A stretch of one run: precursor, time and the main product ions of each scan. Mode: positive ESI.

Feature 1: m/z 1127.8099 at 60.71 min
15-100% | 458.4391; 523.3730; 524.6382; 568.6087; 573.6910; 580.1636; 642.6967; 645.1178; 734.3815; 758.6968; 944.0317; 987.5568; 1045.9641; 1050.2897; 1071.5928; 1084.5028; 1110.0334; 1127.7969
0-15% | 349.4194; 446.3525; 459.9085; 479.4738; 497.5496; 500.3683; 531.5079; 539.4692; 553.6290; 561.5934; 696.6802; 726.9346; 803.8690; 819.8625; 966.1068; 1013.3777; 1092.3823; 1117.4646

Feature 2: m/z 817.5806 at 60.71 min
15-100% | 184.0730; 185.0765; 186.0773
0-15% | 146.9812; 156.1389; 179.9815; 187.0805; 373.2408; 441.2044; 633.5797; 677.5431; 759.5254

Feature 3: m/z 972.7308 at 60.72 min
15-100% | 264.2675; 972.7184
0-15% | 184.0725; 204.0442; 216.8201; 252.2673; 266.9541; 282.2780; 309.3099; 362.2143; 404.9073; 629.5543; 648.7100; 664.3903; 767.4866; 788.2046; 858.2339

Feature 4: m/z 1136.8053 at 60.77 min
15-100% | 650.8196; 812.9814; 931.5790; 974.5314; 975.2542
0-15% | 227.9555; 293.6944; 392.4676; 411.3113; 440.9105; 442.1090; 502.2923; 554.3527; 605.7776; 632.8531; 649.8564; 681.5807; 754.7008; 769.0234; 818.8971; 841.4204; 877.0181; 902.7521; 922.9926; 986.8728; 1002.3418; 1006.6093; 1023.3450; 1032.0679; 1035.0536; 1043.6049; 1074.9509; 1091.1182; 1095.7078; 1124.1238; 1133.1541

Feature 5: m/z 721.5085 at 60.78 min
15-100% | 184.1022; 185.1006; 621.6703; 663.6796; 677.6245; 705.8512
0-15% | 167.0788; 186.1473; 268.2175; 371.1689; 372.2991; 388.4030; 422.8225; 439.7162; 469.5537; 483.5919; 491.5315; 498.7333; 569.2010; 575.7657; 580.7976; 581.8821; 609.6867; 623.7907; 625.0050; 636.0130; 656.7399; 659.8215; 664.8510; 665.8308; 678.4297; 679.6179; 680.6816; 687.5479; 703.9941; 705.0524

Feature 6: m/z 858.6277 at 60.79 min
15-100% | 184.0957; 673.8136; 717.8912
0-15% | 195.1656; 196.1958; 246.1717; 493.4250; 603.7858; 659.8627; 672.6575; 799.9708; 800.8434; 840.8173; 842.0023

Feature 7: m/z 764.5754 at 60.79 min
15-100% | 184.0731; 185.0767; 365.3414
0-15% | 100.1119; 102.1279; 120.9658; 164.0085; 186.0778; 292.3000; 293.3028; 721.5196

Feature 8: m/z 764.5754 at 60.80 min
15-100% | 184.1387; 185.1108; 579.7318; 623.7558; 663.6409; 664.8771; 665.7695; 721.7742; 746.9224
0-15% | 186.0518; 187.0857; 366.7018; 467.7206; 508.3282; 577.6771; 578.7695; 584.9484; 602.9553; 605.8115; 609.9878; 622.8494; 635.5516; 639.9510; 641.8613; 666.8181; 675.8223; 702.7572; 703.7797; 704.8341; 705.8807; 706.8534; 720.7798; 732.8290; 745.8462; 747.7727

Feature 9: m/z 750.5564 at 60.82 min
15-100% | 184.1975; 390.2648; 609.9216; 663.8523; 707.6941
0-15% | 281.7723; 283.3408; 285.1794; 289.2762; 303.1880; 305.3816; 314.0931; 325.8434; 364.4126; 387.6527; 493.5359; 508.7686; 561.8522; 569.9293; 577.6045; 596.1142; 604.1235; 607.6602; 608.7897; 622.9216; 626.8517; 649.8716; 652.8938; 673.6888; 690.8776; 692.8691; 693.9124; 704.0323; 706.5342; 733.2048; 734.1531

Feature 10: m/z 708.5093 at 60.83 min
15-100% | 184.0730; 495.2650; 551.3280; 607.3905; 663.4528
0-15% | 95.0854; 185.0767; 186.0769; 222.1644; 238.8208; 266.2884; 284.7013; 337.3080; 338.3155; 339.3161; 520.7746; 641.8691; 685.8806

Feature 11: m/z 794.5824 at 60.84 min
15-100% | 653.7896; 735.7407; 751.7740
0-15% | 184.0887; 528.6068; 608.9195; 609.8693; 614.9088; 632.8839; 635.9532; 639.7451; 670.7465; 671.7883; 734.3342; 736.7172; 752.9139; 765.1096; 776.8182; 777.8293

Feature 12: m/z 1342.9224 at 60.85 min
15-100% | 366.6613; 400.4474; 439.0608; 501.5454; 546.7808; 602.4175; 618.5257; 666.7077; 747.8943; 750.0501; 760.9194; 795.8727; 981.9370; 1010.7654; 1037.8878; 1053.3318; 1060.0320; 1093.1523; 1102.3512; 1120.0002; 1145.0767; 1272.5011; 1284.4934; 1300.9492; 1301.7483; 1307.8319; 1309.2432; 1326.3402
0-15% | 433.1920; 488.8809; 814.4967; 859.7996; 1089.9873; 1188.5422; 1266.4625; 1319.3445

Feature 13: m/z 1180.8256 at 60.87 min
15-100% | 356.2417; 519.5415; 596.7733; 609.9777; 628.1032; 693.8510; 694.9040; 733.3434; 756.6409; 771.8633; 792.5524; 838.6461; 856.9316; 860.1641; 946.1622; 1001.1569; 1019.1780; 1079.4282; 1135.9956; 1162.1332; 1163.0000
0-15% | 262.1910; 480.4333; 527.6494; 535.3577; 671.6058; 676.8922; 798.8778; 806.3718; 855.8950; 874.3522; 958.7843; 985.5956; 1087.4205; 1102.7390; 1171.8529

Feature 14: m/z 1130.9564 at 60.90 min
15-100% | 264.2683; 282.2785; 292.2996
0-15% | 97.0284; 145.0497; 252.2680; 266.2825; 278.2834; 280.2997; 310.3102; 614.6196; 626.6223; 628.6377; 644.6323

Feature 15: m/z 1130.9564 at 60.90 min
15-100% | 626.8448; 644.8776; 807.0100; 969.0439
0-15% | 614.9636; 628.9841

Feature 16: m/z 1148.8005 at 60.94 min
15-100% | 524.5702; 538.4587; 545.7015; 586.6819; 643.8474; 657.6298; 660.6104; 661.7676; 662.9454; 723.8387; 810.9866; 812.9969; 987.0137; 1019.4135; 1061.3403; 1086.3713; 1089.0289
0-15% | 311.9370; 463.2848; 554.6832; 561.1091; 588.9128; 620.4692; 768.7002; 814.7037; 850.1931; 854.2299; 866.2856; 879.4253; 903.3590; 924.9077; 977.1798; 978.7056; 991.3779; 1139.7898; 1145.3179

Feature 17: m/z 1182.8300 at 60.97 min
15-100% | 314.2677; 387.7431; 501.0655; 524.3456; 572.9223; 578.8378; 580.7308; 582.5786; 592.6427; 683.3903; 694.9573; 696.1213; 857.0369; 859.0022; 900.9994; 907.9784; 912.1265; 940.8774; 1015.0406; 1072.4125; 1107.3790; 1126.8833; 1147.2141; 1165.3070
0-15% | 277.1428; 300.8021; 480.9111; 510.5371; 577.7053; 599.1069; 728.4412; 913.6090; 1010.3770; 1035.3187; 1140.1177; 1179.2461

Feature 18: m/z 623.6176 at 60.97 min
15-100% | 94.0750; 128.1254; 185.0633; 238.9136; 250.7730; 264.2697; 282.2790; 283.2811; 299.3025; 300.2887; 301.2933; 310.3087; 315.2188; 369.2789; 511.2566; 549.6245; 551.3061; 567.3296; 607.3743

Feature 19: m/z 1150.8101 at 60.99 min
15-100% | 376.7647; 448.7361; 455.4304; 491.8217; 534.6145; 538.4861; 540.3122; 599.3990; 612.7782; 645.3217; 646.8536; 666.8940; 689.5018; 771.3402; 787.9923; 813.1130; 947.6140; 988.9012; 1033.3036; 1044.3955; 1057.8651; 1115.7732; 1133.2219; 1134.2867
0-15% | 387.8793; 553.5546; 602.3922; 707.1442; 713.0535; 782.9037; 790.1826; 919.5979; 924.9363; 933.8541; 939.1207; 1018.3596

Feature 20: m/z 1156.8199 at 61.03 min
15-100% | 498.8327; 585.8859; 631.7491; 652.9072; 668.9487; 670.9078; 745.7908; 833.0459; 923.0012; 937.5060; 956.9110; 968.4490; 995.0449; 996.4490; 1095.5721; 1112.4434; 1131.4144; 1139.3942
0-15% | 440.6776; 450.7977; 487.5924; 554.6353; 573.2849; 690.8854; 753.3966; 768.2686; 787.7742; 830.5543; 846.3085; 912.1542; 1009.3242; 1062.7361; 1085.4885; 1098.9556; 1110.2493; 1133.9952

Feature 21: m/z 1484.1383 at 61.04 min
15-100% | 364.3122; 392.3590; 730.8416; 754.8665; 981.1013
0-15% | 363.4412; 367.4344; 390.4460; 391.4660; 393.2279; 589.7102; 613.7000; 729.5614; 736.7485; 754.0359; 780.8546; 977.1519; 978.0496; 980.3453; 1005.2258; 1397.6465

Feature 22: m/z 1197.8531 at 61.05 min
15-100% | 289.3077; 614.5837; 718.9391; 782.8793; 815.8496; 876.9213; 930.1365; 933.0963; 989.2618; 1009.2361; 1016.2444; 1028.8622; 1037.0748; 1181.1205
0-15% | 369.2587; 402.3750; 436.9748; 469.3746; 476.3685; 597.6215; 779.1055; 783.9506; 796.1858; 848.8848; 856.9603; 861.0879; 867.4487; 994.8701; 1030.9528; 1041.2131; 1058.3693; 1076.3978; 1104.1317; 1140.0922; 1152.1807; 1164.4504

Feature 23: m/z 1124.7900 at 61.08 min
15-100% | 522.5092; 773.7455; 1107.4856
0-15% | 339.3749; 347.3609; 475.1829; 495.5121; 507.4484; 521.5991; 527.9424; 537.7275; 538.4512; 540.6972; 593.9161; 626.3572; 673.9845; 716.0782; 741.6268; 764.9939; 798.9480; 799.7649; 800.8065; 805.1464; 815.0488; 853.6617; 939.9408; 957.9797; 1005.4556; 1015.2526; 1066.1689; 1076.3722; 1091.1193; 1094.0732; 1106.1104; 1108.1412; 1120.9935

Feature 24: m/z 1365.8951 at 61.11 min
15-100% | 311.9925; 360.0491; 371.3358; 455.6920; 665.6313; 676.9869; 691.2831; 708.6768; 726.2083; 761.6348; 768.8347; 787.1013; 790.0862; 799.7124; 804.8048; 895.8174; 933.3955; 971.8297; 982.9957; 991.0740; 998.0530; 999.1803; 1002.2627; 1042.0901; 1112.5187; 1140.8214; 1145.1473; 1160.5049; 1162.4929; 1201.8228; 1204.2068; 1254.0403; 1296.4836; 1309.3413; 1348.4520; 1356.5771

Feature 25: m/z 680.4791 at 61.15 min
15-100% | 661.9282; 662.8985
0-15% | 383.4665; 412.6695; 536.4954; 539.7115; 551.7861; 565.9149; 568.7769; 577.9533; 599.9095; 617.8124; 619.9070; 620.9185; 621.8269; 622.7971; 624.6053; 635.0145; 635.9093; 636.8851; 644.8801; 645.8507; 663.7974; 664.9188

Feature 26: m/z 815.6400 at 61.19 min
15-100% | 184.1328; 185.0567
0-15% | 186.0785; 630.7336; 757.9829; 798.0024

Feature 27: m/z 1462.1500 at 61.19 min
15-100% | 590.8292; 730.8241; 731.8345; 732.7784; 982.1641; 983.1250
0-15% | 364.3972; 462.5013; 463.4521; 565.8033; 589.7913; 591.8096; 712.8740; 713.9162; 714.8848; 756.9012; 954.1506; 955.1279; 981.1746; 1321.5321

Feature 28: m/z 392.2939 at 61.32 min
15-100% | 294.3160; 295.3194; 392.2931

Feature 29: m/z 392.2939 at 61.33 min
15-100% | 295.1501
0-15% | 149.0836; 150.0936; 279.2452; 280.3223

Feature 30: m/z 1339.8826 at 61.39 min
15-100% | 339.0335; 430.2719; 434.3521; 462.7049; 519.3372; 527.0674; 577.1049; 629.4645; 704.0621; 747.0306; 749.3724; 771.9092; 774.8787; 877.9652; 881.3005; 933.2340; 962.3243; 1014.7958; 1023.1799; 1057.4900; 1105.8666; 1136.5137; 1137.1528; 1144.0448; 1146.8512; 1150.7799; 1159.5354; 1168.6155; 1223.0958; 1240.8438; 1262.0424; 1304.4893; 1305.5082; 1308.9838; 1322.2911; 1331.8228

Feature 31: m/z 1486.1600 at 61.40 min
15-100% | 390.4001; 730.8301; 756.8015; 1007.1543
0-15% | 339.3782; 462.4759; 573.0575; 589.8810; 615.8818; 648.7848; 669.9764; 712.8510; 728.0270; 731.7668; 732.9723; 738.9468; 755.2078; 758.0174; 766.8525; 953.1110; 979.3107; 1261.8809; 1345.7472; 1363.7507; 1405.1257; 1425.3412; 1477.5060

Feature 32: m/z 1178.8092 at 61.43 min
15-100% | 544.8298; 590.7098; 652.0935; 693.0570; 768.6017; 1016.9927; 1147.2507; 1161.2576; 1162.1381
0-15% | 256.0924; 266.0400; 301.2883; 343.9416; 346.6860; 378.7158; 389.2897; 433.7910; 482.2479; 504.2996; 562.1437; 584.6935; 606.3777; 687.6902; 693.8229; 736.1128; 758.9968; 767.8890; 815.8868; 855.0959; 859.9299; 930.0928; 944.7860; 967.1444; 1050.8689; 1132.2120; 1135.4459

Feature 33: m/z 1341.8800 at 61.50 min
15-100% | 293.3423; 304.3381; 437.8124; 498.9820; 514.8279; 634.0199; 637.7468; 654.1880; 677.8721; 705.4177; 746.5475; 766.4655; 772.5626; 774.0157; 774.7778; 782.7183; 788.8308; 795.1002; 803.8490; 837.9589; 854.1876; 918.6858; 1005.8668; 1026.9500; 1037.8070; 1040.4277; 1051.1356; 1075.2355; 1082.1340; 1200.7367; 1273.7203; 1283.8995; 1300.2491; 1305.6328; 1324.4691; 1332.4813

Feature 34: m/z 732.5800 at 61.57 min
15-100% | 184.0732; 339.2895; 340.2928; 341.2953
0-15% | 294.3144; 295.3199; 367.3203; 368.3249; 369.3267; 392.2921; 393.2956; 394.2986; 591.5733

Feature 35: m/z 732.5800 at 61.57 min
15-100% | 392.4612; 393.4752; 394.4376; 591.7922; 713.8274; 714.8281
0-15% | 184.1528; 364.4371; 395.0939

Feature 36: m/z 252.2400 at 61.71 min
15-100% | 138.1619; 140.1554; 153.1851
0-15% | 113.0991; 235.2160

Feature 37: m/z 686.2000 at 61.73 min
15-100% | 149.0447; 167.0555; 221.0839; 223.0787; 225.0428; 227.0387; 239.0945; 285.0095; 299.0617; 341.0175; 342.0180; 343.0157; 355.0695; 356.0702; 357.0674; 359.0284; 360.0289; 361.0259; 429.0887; 430.0889; 431.0867
0-15% | 151.0412; 222.0844; 226.0432; 240.0961; 241.0909; 281.0518; 283.0475; 286.0091; 287.0064; 300.0620; 301.0586; 400.9862; 402.9836; 420.9916; 476.9990

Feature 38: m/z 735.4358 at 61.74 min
15-100% | 184.0844; 322.0747; 379.4605; 593.7446; 718.6006
0-15% | 185.0225; 394.4171; 591.8115; 592.7914; 594.7377; 615.8043; 637.8158; 689.6945; 690.7666; 716.9193; 717.9341

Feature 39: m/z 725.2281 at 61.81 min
15-100% | 364.4372; 577.8136; 608.9366; 660.0260; 661.8829; 666.8584; 668.8708; 669.8068; 681.8265; 682.7703; 689.7480; 706.9172; 707.8940; 708.7656
0-15% | 361.6781; 370.9618; 479.7130; 515.5514; 578.8026; 579.7712; 589.0511; 600.7551; 601.7872; 602.8745; 603.8881; 613.8215; 615.9753; 626.7825; 627.7563; 648.9086; 653.8069; 662.8174; 665.8955; 667.9501; 679.9578; 680.8157

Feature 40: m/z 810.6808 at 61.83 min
15-100% | 146.9816; 184.0730; 627.5881; 751.5827
0-15% | 102.1280; 207.9983; 264.2687; 605.5479; 626.5827

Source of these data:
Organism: Homo sapiens
Mass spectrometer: LTQ Orbitrap Velos
Time: 0 h
Material: primary human airway epithelial cells
Method: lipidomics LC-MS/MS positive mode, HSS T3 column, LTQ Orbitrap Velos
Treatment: mock infection
Data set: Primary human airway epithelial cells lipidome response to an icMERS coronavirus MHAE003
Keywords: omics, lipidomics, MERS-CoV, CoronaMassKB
